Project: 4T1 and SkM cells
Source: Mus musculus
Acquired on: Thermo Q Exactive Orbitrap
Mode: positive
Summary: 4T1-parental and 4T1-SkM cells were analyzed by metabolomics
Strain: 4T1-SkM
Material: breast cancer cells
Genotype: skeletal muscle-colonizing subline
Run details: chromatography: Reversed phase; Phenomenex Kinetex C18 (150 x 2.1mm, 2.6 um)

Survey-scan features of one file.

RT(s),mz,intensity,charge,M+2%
289,142.123,2.0e4,-,-
289,115.957,1.8e4,-,-
289,106.029,2.4e4,-,-
289,75.100,2.0e4,-,-
289,175.036,2.0e4,-,-
289,112.520,3.4e4,-,-
289,100.529,2.8e4,-,-
290,103.039,3.3e4,-,-
290,294.863,2.5e4,-,-
290,145.954,1.7e4,-,-
290,93.015,2.0e4,-,-
291,218.975,2.0e4,-,-
291,90.008,3.4e4,-,-
292,197.117,2.1e4,-,-
292,201.148,2.1e4,-,-
292,179.064,2.0e4,-,-
292,70.514,1.8e4,-,-
292,183.985,4.7e4,-,-
292,117.102,2.2e4,-,-
292,127.050,2.2e4,-,-
292,118.032,2.2e4,-,-
292,130.123,2.2e4,-,-
292,166.086,2.0e4,-,-
292,104.107,4.4e4,-,-
292,140.070,1.8e4,-,-
293,127.087,2.0e4,-,-
293,237.221,1.7e4,-,-
293,226.012,2.4e4,-,-
293,93.015,2.3e4,-,-
293,80.948,2.0e4,-,-
293,172.097,1.9e4,-,-
294,112.520,4.0e4,-,-
294,110.522,4.1e5,-,-
295,163.002,2.2e4,-,-
295,129.074,2.1e4,-,-
296,97.065,2.0e4,-,-
296,160.965,1.6e4,-,-
296,201.148,1.5e4,-,-
296,100.030,2.8e4,-,-
296,76.076,1.9e4,-,-
297,175.036,2.0e4,-,-
297,289.927,2.0e4,-,-
297,173.023,1.8e4,-,-
297,179.493,2.9e4,-,-
297,252.943,1.7e4,-,-
297,119.086,1.7e4,-,-
298,110.522,4.1e5,-,-
299,113.035,3.4e4,-,-
299,211.039,2.2e4,-,-
299,104.532,2.0e4,-,-
299,171.959,2.3e4,-,-
